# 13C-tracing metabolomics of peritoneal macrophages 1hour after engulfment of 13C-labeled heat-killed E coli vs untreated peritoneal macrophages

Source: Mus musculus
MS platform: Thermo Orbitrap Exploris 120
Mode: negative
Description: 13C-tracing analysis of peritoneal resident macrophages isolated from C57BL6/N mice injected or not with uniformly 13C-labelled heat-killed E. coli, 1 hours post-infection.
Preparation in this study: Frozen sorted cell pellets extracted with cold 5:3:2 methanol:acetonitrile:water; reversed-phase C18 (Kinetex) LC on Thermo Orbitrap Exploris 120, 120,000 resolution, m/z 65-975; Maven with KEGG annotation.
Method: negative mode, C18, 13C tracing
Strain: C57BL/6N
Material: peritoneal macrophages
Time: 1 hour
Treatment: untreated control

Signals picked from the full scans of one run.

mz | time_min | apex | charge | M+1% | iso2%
571.313 | 2.07 | 1.2e5 | - | - | -
195.139 | 2.07 | 5.6e5 | - | - | -
180.067 | 2.07 | 1.5e5 | - | - | -
269.249 | 2.07 | 1.4e5 | - | - | -
295.192 | 2.08 | 2.7e5 | - | - | -
71.014 | 2.08 | 1.1e5 | - | - | -
327.254 | 2.08 | 1.1e5 | - | - | -
207.139 | 2.08 | 4.5e5 | - | - | -
804.612 | 2.08 | 3.6e5 | 1 | 60 | -
457.281 | 2.08 | 2.6e5 | - | - | -
531.281 | 2.08 | 1.0e5 | - | - | -
385.260 | 2.09 | 4.0e5 | - | - | -
445.200 | 2.09 | 2.9e5 | - | - | -
330.292 | 2.09 | 1.4e5 | - | - | -
199.170 | 2.09 | 1.3e5 | - | - | -
405.286 | 2.09 | 1.1e5 | - | - | -
363.203 | 2.09 | 1.1e5 | - | - | -
850.597 | 2.09 | 1.1e5 | - | - | -
169.123 | 2.09 | 6.1e5 | - | - | -
357.247 | 2.09 | 4.8e5 | - | - | -
383.244 | 2.09 | 2.8e5 | - | - | -
351.217 | 2.09 | 2.7e5 | - | - | -
408.269 | 2.09 | 2.4e5 | - | - | -
830.592 | 2.09 | 1.8e5 | - | - | -
418.271 | 2.09 | 1.8e5 | - | - | -
774.528 | 2.09 | 1.7e5 | - | - | -
419.229 | 2.09 | 1.2e5 | - | - | -
840.576 | 2.10 | 4.5e5 | - | - | -
762.527 | 2.10 | 2.4e5 | - | - | -
66.010 | 2.10 | 2.0e5 | - | - | -
412.171 | 2.10 | 1.9e5 | - | - | -
442.329 | 2.10 | 1.7e5 | - | - | -
554.289 | 2.10 | 1.5e5 | - | - | -
330.265 | 2.10 | 7.9e5 | - | - | -
383.175 | 2.10 | 7.4e5 | - | - | -
449.174 | 2.10 | 4.7e5 | - | - | -
371.066 | 2.10 | 2.3e5 | - | - | -
427.270 | 2.10 | 2.3e5 | - | - | -
826.596 | 2.10 | 1.9e5 | - | - | -
309.207 | 2.10 | 1.7e5 | - | - | -
222.077 | 2.10 | 1.6e5 | - | - | -
345.155 | 2.10 | 1.6e5 | - | - | -
407.283 | 2.10 | 1.4e5 | - | - | -
465.306 | 2.10 | 7.8e5 | 1 | 24 | -
571.328 | 2.10 | 4.0e5 | - | - | -
864.575 | 2.10 | 2.1e5 | - | - | -
389.255 | 2.10 | 2.1e5 | - | - | -
737.537 | 2.10 | 1.7e5 | - | - | -
612.404 | 2.10 | 1.2e5 | - | - | -
373.259 | 2.11 | 2.7e5 | - | - | -
501.398 | 2.11 | 2.3e5 | - | - | -
219.088 | 2.11 | 1.8e5 | - | - | -
613.360 | 2.11 | 1.1e5 | - | - | -
167.144 | 2.11 | 6.6e5 | - | - | -
355.249 | 2.11 | 4.2e5 | - | - | -
631.516 | 2.11 | 3.6e5 | - | - | -
565.396 | 2.11 | 2.4e5 | - | - | -
443.301 | 2.11 | 2.2e5 | - | - | -
415.270 | 2.11 | 2.2e5 | - | - | -
387.275 | 2.11 | 1.9e5 | - | - | -
539.325 | 2.11 | 1.4e5 | - | - | -
763.511 | 2.11 | 1.3e5 | - | - | -
523.295 | 2.11 | 1.2e5 | - | - | -
557.461 | 2.11 | 1.0e5 | - | - | -
561.401 | 2.12 | 7.7e5 | 1 | 30 | -
329.233 | 2.12 | 7.6e5 | - | - | -
243.160 | 2.12 | 5.7e5 | - | - | -
385.296 | 2.12 | 2.1e5 | - | - | -
515.323 | 2.12 | 1.7e5 | - | - | -
527.322 | 2.12 | 1.4e5 | - | - | -
118.016 | 2.12 | 1.2e5 | - | - | -
253.181 | 2.12 | 4.3e5 | - | - | -
367.249 | 2.12 | 2.4e5 | - | - | -
465.318 | 2.12 | 2.3e5 | - | - | -
242.184 | 2.12 | 2.1e5 | - | - | -
89.024 | 2.12 | 1.4e5 | - | - | -
444.197 | 2.12 | 1.4e5 | - | - | -
375.203 | 2.12 | 1.2e5 | - | - | -
311.223 | 2.13 | 7.1e5 | 1 | 25 | -
194.082 | 2.13 | 4.4e5 | - | - | -
297.171 | 2.13 | 3.7e5 | - | - | -
277.181 | 2.13 | 2.7e5 | - | - | -
359.262 | 2.13 | 2.7e5 | - | - | -
579.358 | 2.13 | 2.0e5 | - | - | -
287.150 | 2.13 | 1.6e5 | - | - | -
774.528 | 2.13 | 1.4e5 | - | - | -
555.317 | 2.13 | 1.3e5 | - | - | -
357.155 | 2.13 | 1.3e5 | - | - | -
377.290 | 2.13 | 7.8e5 | - | - | -
459.327 | 2.13 | 2.6e5 | - | - | -
406.307 | 2.13 | 2.6e5 | - | - | -
455.302 | 2.13 | 2.0e5 | - | - | -
329.270 | 2.13 | 1.8e5 | - | - | -
372.247 | 2.13 | 1.7e5 | - | - | -
353.206 | 2.13 | 1.7e5 | - | - | -
384.175 | 2.13 | 1.5e5 | - | - | -
347.171 | 2.13 | 1.5e5 | - | - | -
433.245 | 2.13 | 1.3e5 | - | - | -
311.186 | 2.13 | 1.2e5 | - | - | -
93.021 | 2.14 | 2.3e5 | - | - | -
399.312 | 2.14 | 1.9e5 | - | - | -
500.278 | 2.14 | 1.8e5 | - | - | -
390.277 | 2.14 | 1.8e5 | - | - | -
802.560 | 2.14 | 2.1e5 | - | - | -
425.255 | 2.14 | 1.4e5 | - | - | -
381.265 | 2.14 | 1.4e5 | - | - | -
255.088 | 2.14 | 1.3e5 | - | - | -
391.290 | 2.14 | 4.3e5 | - | - | -
375.278 | 2.14 | 2.2e5 | - | - | -
445.281 | 2.14 | 1.8e5 | - | - | -
213.077 | 2.14 | 1.7e5 | - | - | -
413.166 | 2.14 | 1.5e5 | - | - | -
404.293 | 2.15 | 6.4e5 | - | - | -
844.608 | 2.15 | 4.5e5 | - | - | -
284.268 | 2.15 | 3.9e5 | - | - | -
378.294 | 2.15 | 2.9e5 | - | - | -
339.236 | 2.15 | 2.7e5 | - | - | -
681.442 | 2.15 | 2.0e5 | - | - | -
745.558 | 2.15 | 1.9e5 | - | - | -
439.270 | 2.15 | 1.8e5 | - | - | -
543.318 | 2.15 | 1.7e5 | - | - | -
390.295 | 2.15 | 1.5e5 | - | - | -
892.607 | 2.15 | 1.5e5 | - | - | -
297.244 | 2.15 | 1.4e5 | - | - | -
415.306 | 2.15 | 1.3e5 | - | - | -
165.019 | 2.15 | 1.3e5 | - | - | -
486.898 | 2.15 | 6.7e5 | - | - | -
320.902 | 2.15 | 5.7e5 | - | - | -
474.879 | 2.15 | 4.9e5 | - | - | -
367.161 | 2.15 | 4.8e5 | - | - | -
492.889 | 2.15 | 4.3e5 | - | - | -
491.870 | 2.15 | 3.0e5 | - | - | -
282.928 | 2.15 | 2.5e5 | - | - | -
569.333 | 2.15 | 1.8e5 | - | - | -
575.417 | 2.15 | 1.5e5 | - | - | -
316.908 | 2.16 | 5.8e5 | - | - | -
323.223 | 2.16 | 3.4e5 | - | - | -
271.191 | 2.16 | 3.2e5 | - | - | -
280.931 | 2.16 | 3.1e5 | - | - | -
476.876 | 2.16 | 3.0e5 | - | - | -
345.283 | 2.16 | 2.6e5 | - | - | -
434.865 | 2.16 | 2.4e5 | - | - | -
457.211 | 2.16 | 2.4e5 | - | - | -
637.417 | 2.16 | 2.3e5 | - | - | -
429.286 | 2.16 | 2.2e5 | - | - | -
852.612 | 2.16 | 2.2e5 | - | - | -
273.207 | 2.16 | 2.0e5 | - | - | -
654.360 | 2.16 | 1.9e5 | - | - | -
341.270 | 2.16 | 1.7e5 | - | - | -
397.296 | 2.16 | 1.6e5 | - | - | -
289.129 | 2.16 | 1.2e5 | - | - | -
91.022 | 2.16 | 7.4e5 | - | - | -
343.249 | 2.16 | 5.1e5 | - | - | -
593.391 | 2.16 | 3.4e5 | - | - | -
417.286 | 2.16 | 1.9e5 | - | - | -
378.250 | 2.17 | 4.7e5 | - | - | -
604.462 | 2.17 | 2.7e5 | - | - | -
253.181 | 2.17 | 2.1e5 | - | - | -
401.218 | 2.17 | 1.9e5 | - | - | -
403.252 | 2.17 | 1.6e5 | - | - | -
483.333 | 2.17 | 1.5e5 | - | - | -
448.167 | 2.17 | 1.5e5 | - | - | -
422.302 | 2.17 | 1.3e5 | - | - | -
497.312 | 2.17 | 1.3e5 | - | - | -
127.040 | 2.17 | 7.4e5 | - | - | -
347.262 | 2.17 | 4.3e5 | - | - | -
299.223 | 2.17 | 4.3e5 | - | - | -
419.283 | 2.17 | 3.8e5 | - | - | -
369.265 | 2.17 | 3.4e5 | - | - | -
665.449 | 2.17 | 3.3e5 | - | - | -
731.569 | 2.17 | 3.0e5 | - | - | -
298.047 | 2.17 | 2.3e5 | - | - | -
145.051 | 2.17 | 2.1e5 | - | - | -
515.359 | 2.17 | 2.1e5 | - | - | -
497.168 | 2.17 | 2.0e5 | - | - | -
301.166 | 2.17 | 2.0e5 | - | - | -
237.099 | 2.17 | 1.8e5 | - | - | -
299.044 | 2.17 | 1.7e5 | - | - | -
411.276 | 2.17 | 1.4e5 | - | - | -
371.280 | 2.17 | 1.3e5 | - | - | -
419.152 | 2.18 | 6.0e5 | - | - | -
346.260 | 2.18 | 3.6e5 | - | - | -
359.244 | 2.18 | 2.4e5 | - | - | -
65.275 | 2.18 | 2.3e5 | - | - | -
623.347 | 2.18 | 2.3e5 | - | - | -
390.295 | 2.18 | 2.3e5 | - | - | -
413.291 | 2.18 | 1.9e5 | - | - | -
439.306 | 2.18 | 1.8e5 | - | - | -
281.212 | 2.18 | 1.8e5 | - | - | -
409.262 | 2.18 | 1.6e5 | - | - | -
305.161 | 2.18 | 1.5e5 | - | - | -
377.299 | 2.18 | 5.9e5 | - | - | -
183.139 | 2.18 | 5.8e5 | - | - | -
339.179 | 2.18 | 2.5e5 | - | - | -
363.185 | 2.18 | 2.4e5 | - | - | -
503.163 | 2.18 | 2.3e5 | - | - | -
841.579 | 2.18 | 2.1e5 | - | - | -
389.346 | 2.18 | 1.7e5 | - | - | -
115.076 | 2.18 | 1.5e5 | - | - | -
285.134 | 2.18 | 1.5e5 | - | - | -
344.271 | 2.18 | 1.4e5 | - | - | -
135.971 | 2.18 | 1.3e5 | - | - | -
384.176 | 2.18 | 1.2e5 | - | - | -
729.563 | 2.18 | 1.2e5 | - | - | -
611.037 | 2.19 | 8.0e5 | - | - | -
417.268 | 2.19 | 5.5e5 | - | - | -
509.261 | 2.19 | 4.4e5 | - | - | -
308.198 | 2.19 | 3.7e5 | - | - | -
451.291 | 2.19 | 3.0e5 | - | - | -
805.580 | 2.19 | 1.2e5 | - | - | -
427.306 | 2.19 | 2.9e5 | - | - | -
441.286 | 2.19 | 2.8e5 | - | - | -
867.595 | 2.19 | 2.5e5 | - | - | -
357.192 | 2.19 | 2.0e5 | - | - | -
137.892 | 2.19 | 1.6e5 | - | - | -
826.597 | 2.19 | 1.6e5 | - | - | -
412.172 | 2.19 | 1.2e5 | - | - | -
352.202 | 2.19 | 4.5e5 | - | - | -
687.579 | 2.19 | 3.1e5 | - | - | -
597.529 | 2.19 | 3.0e5 | - | - | -
199.170 | 2.19 | 1.6e5 | - | - | -
645.532 | 2.20 | 5.3e5 | 1 | 44 | -
450.297 | 2.20 | 5.1e5 | - | - | -
253.142 | 2.20 | 4.3e5 | - | - | -
313.181 | 2.20 | 3.9e5 | - | - | -
120.032 | 2.20 | 3.9e5 | - | - | -
408.269 | 2.20 | 3.3e5 | - | - | -
579.412 | 2.20 | 3.3e5 | - | - | -
447.172 | 2.20 | 2.6e5 | - | - | -
537.311 | 2.20 | 2.5e5 | - | - | -
629.027 | 2.20 | 2.4e5 | - | - | -
329.161 | 2.20 | 1.8e5 | - | - | -
347.171 | 2.20 | 1.7e5 | - | - | -
510.262 | 2.20 | 1.7e5 | - | - | -
614.563 | 2.20 | 1.5e5 | - | - | -
500.279 | 2.20 | 3.8e5 | - | - | -
653.358 | 2.20 | 3.4e5 | - | - | -
393.312 | 2.20 | 2.7e5 | - | - | -
267.197 | 2.20 | 2.0e5 | - | - | -
470.287 | 2.20 | 1.6e5 | - | - | -
389.273 | 2.21 | 7.2e5 | - | - | -
227.202 | 2.21 | 4.4e5 | - | - | -
866.591 | 2.21 | 4.0e5 | - | - | -
766.516 | 2.21 | 1.6e5 | - | - | -
118.016 | 2.21 | 1.5e5 | - | - | -
73.029 | 2.21 | 1.4e5 | - | - | -
369.301 | 2.21 | 2.9e5 | - | - | -
401.218 | 2.21 | 1.8e5 | - | - | -
461.349 | 2.21 | 1.3e5 | - | - | -
433.263 | 2.21 | 1.3e5 | - | - | -
97.328 | 2.22 | 8.2e5 | - | - | -
535.413 | 2.22 | 7.4e5 | - | - | -
392.318 | 2.22 | 6.5e5 | - | - | -
474.388 | 2.22 | 5.5e5 | - | - | -
427.182 | 2.22 | 5.4e5 | - | - | -
421.299 | 2.22 | 5.1e5 | - | - | -
343.268 | 2.22 | 4.8e5 | - | - | -
223.028 | 2.22 | 2.6e5 | - | - | -
337.238 | 2.22 | 2.2e5 | - | - | -
641.572 | 2.22 | 2.0e5 | - | - | -
499.328 | 2.22 | 2.0e5 | - | - | -
521.387 | 2.22 | 1.8e5 | - | - | -
283.119 | 2.22 | 1.2e5 | - | - | -
213.113 | 2.22 | 1.0e5 | - | - | -
535.403 | 2.22 | 7.8e5 | - | - | -
596.526 | 2.22 | 5.2e5 | - | - | -
135.895 | 2.22 | 4.8e5 | - | - | -
241.217 | 2.22 | 3.8e5 | - | - | -
677.449 | 2.22 | 3.4e5 | - | - | -
239.165 | 2.22 | 3.3e5 | - | - | -
253.217 | 2.22 | 2.8e5 | - | - | -
561.438 | 2.22 | 2.8e5 | - | - | -
287.223 | 2.22 | 2.4e5 | - | - | -
295.228 | 2.22 | 2.1e5 | - | - | -
864.575 | 2.22 | 2.1e5 | - | - | -
160.038 | 2.22 | 1.8e5 | - | - | -
577.433 | 2.22 | 1.8e5 | - | - | -
143.108 | 2.22 | 1.8e5 | - | - | -
601.524 | 2.22 | 1.7e5 | - | - | -
805.616 | 2.22 | 1.6e5 | - | - | -
485.312 | 2.22 | 1.6e5 | - | - | -
413.166 | 2.22 | 1.3e5 | - | - | -
91.305 | 2.22 | 1.3e5 | - | - | -
611.402 | 2.23 | 7.1e5 | 1 | 40 | -
779.590 | 2.23 | 2.6e5 | - | - | -
381.195 | 2.23 | 2.5e5 | - | - | -
357.265 | 2.23 | 2.4e5 | - | - | -
597.368 | 2.23 | 1.7e5 | - | - | -
830.592 | 2.23 | 1.4e5 | - | - | -
588.341 | 2.23 | 1.2e5 | - | - | -
867.518 | 2.23 | 8.2e5 | 1 | 71 | -
283.228 | 2.23 | 5.9e5 | - | - | -
132.900 | 2.23 | 2.6e5 | - | - | -
403.325 | 2.23 | 2.1e5 | - | - | -
412.171 | 2.23 | 1.4e5 | - | - | -
767.521 | 2.23 | 1.2e5 | - | - | -
307.201 | 2.23 | 4.9e5 | - | - | -
387.294 | 2.23 | 3.6e5 | - | - | -
536.406 | 2.23 | 2.9e5 | - | - | -
315.145 | 2.23 | 2.3e5 | - | - | -
363.275 | 2.23 | 1.7e5 | - | - | -
688.581 | 2.23 | 1.6e5 | - | - | -
97.579 | 2.23 | 1.5e5 | - | - | -
784.513 | 2.24 | 3.1e5 | - | - | -
547.422 | 2.24 | 2.7e5 | - | - | -
405.286 | 2.24 | 2.5e5 | - | - | -
539.326 | 2.24 | 1.9e5 | - | - | -
243.160 | 2.24 | 1.4e5 | - | - | -
789.612 | 2.24 | 1.3e5 | - | - | -
812.545 | 2.24 | 7.1e5 | - | - | -
362.282 | 2.24 | 6.1e5 | - | - | -
399.275 | 2.24 | 3.5e5 | - | - | -
339.254 | 2.24 | 3.1e5 | - | - | -
248.582 | 2.24 | 2.4e5 | - | - | -
600.510 | 2.24 | 1.9e5 | - | - | -
227.129 | 2.24 | 1.7e5 | - | - | -
229.145 | 2.24 | 1.6e5 | - | - | -
572.482 | 2.25 | 2.4e5 | - | - | -
342.173 | 2.25 | 1.8e5 | - | - | -
457.317 | 2.25 | 1.7e5 | - | - | -
769.558 | 2.25 | 1.4e5 | - | - | -
343.140 | 2.25 | 1.2e5 | - | - | -
221.155 | 2.25 | 5.6e5 | - | - | -
847.626 | 2.25 | 2.8e5 | - | - | -
845.610 | 2.25 | 2.7e5 | - | - | -
808.514 | 2.25 | 2.3e5 | - | - | -
137.892 | 2.25 | 2.1e5 | - | - | -
438.253 | 2.25 | 2.0e5 | - | - | -
763.511 | 2.25 | 1.8e5 | - | - | -
765.548 | 2.25 | 1.5e5 | - | - | -
767.543 | 2.26 | 4.5e5 | - | - | -
790.538 | 2.26 | 4.3e5 | - | - | -
758.498 | 2.26 | 4.0e5 | - | - | -
814.559 | 2.26 | 3.1e5 | - | - | -
409.296 | 2.26 | 2.4e5 | - | - | -
253.181 | 2.26 | 2.3e5 | - | - | -
525.201 | 2.26 | 2.2e5 | - | - | -
568.495 | 2.26 | 2.1e5 | - | - | -
842.591 | 2.26 | 2.1e5 | - | - | -
481.302 | 2.26 | 2.1e5 | - | - | -
299.223 | 2.26 | 1.9e5 | - | - | -
425.328 | 2.26 | 1.8e5 | - | - | -
773.534 | 2.26 | 1.6e5 | - | - | -
197.155 | 2.26 | 6.8e5 | - | - | -
469.293 | 2.26 | 3.6e5 | - | - | -
615.360 | 2.26 | 3.4e5 | - | - | -
424.273 | 2.26 | 2.9e5 | - | - | -
703.599 | 2.26 | 2.3e5 | - | - | -
466.310 | 2.26 | 2.1e5 | - | - | -
538.378 | 2.26 | 1.9e5 | - | - | -
471.264 | 2.27 | 6.9e5 | - | - | -
613.033 | 2.27 | 3.4e5 | - | - | -
527.450 | 2.27 | 2.7e5 | - | - | -
727.548 | 2.27 | 2.3e5 | - | - | -
397.296 | 2.27 | 2.2e5 | - | - | -
259.082 | 2.27 | 1.9e5 | - | - | -
737.536 | 2.27 | 1.8e5 | - | - | -
92.726 | 2.27 | 1.7e5 | - | - | -
832.513 | 2.27 | 1.4e5 | - | - | -
411.312 | 2.27 | 2.3e5 | - | - | -
271.119 | 2.27 | 2.3e5 | - | - | -
472.258 | 2.27 | 1.8e5 | - | - | -
148.953 | 2.27 | 1.5e5 | - | - | -
429.333 | 2.28 | 4.0e5 | - | - | -
352.202 | 2.28 | 3.0e5 | - | - | -
110.976 | 2.28 | 1.9e5 | - | - | -
519.348 | 2.28 | 1.8e5 | - | - | -
447.171 | 2.28 | 1.7e5 | - | - | -
355.286 | 2.28 | 6.7e5 | - | - | -
371.280 | 2.28 | 4.6e5 | - | - | -
413.291 | 2.28 | 4.1e5 | - | - | -
390.294 | 2.28 | 2.6e5 | - | - | -
868.606 | 2.28 | 2.3e5 | - | - | -
839.563 | 2.28 | 2.2e5 | - | - | -
772.530 | 2.28 | 1.8e5 | - | - | -
862.560 | 2.28 | 1.6e5 | - | - | -
301.166 | 2.28 | 1.6e5 | - | - | -
389.263 | 2.28 | 1.3e5 | - | - | -
225.113 | 2.28 | 1.3e5 | - | - | -
614.358 | 2.28 | 7.5e5 | - | - | -
744.527 | 2.28 | 6.0e5 | - | - | -
761.537 | 2.28 | 5.6e5 | 1 | 56 | -
611.384 | 2.28 | 5.1e5 | - | - | -
739.512 | 2.28 | 4.9e5 | - | - | -
594.376 | 2.28 | 4.5e5 | - | - | -
726.545 | 2.28 | 4.0e5 | - | - | -
791.543 | 2.28 | 2.7e5 | 1 | 73 | -
409.262 | 2.28 | 1.9e5 | - | - | -
373.187 | 2.28 | 1.7e5 | - | - | -
688.582 | 2.28 | 1.6e5 | - | - | -
491.359 | 2.29 | 7.6e5 | - | - | -
299.259 | 2.29 | 7.3e5 | - | - | -
846.623 | 2.29 | 5.1e5 | - | - | -
603.448 | 2.29 | 4.3e5 | 1 | 38 | -
813.548 | 2.29 | 3.9e5 | - | - | -
724.529 | 2.29 | 3.7e5 | - | - | -
389.335 | 2.29 | 3.0e5 | - | - | -
441.323 | 2.29 | 2.6e5 | - | - | -
611.329 | 2.29 | 2.4e5 | - | - | -
527.253 | 2.29 | 2.4e5 | - | - | -
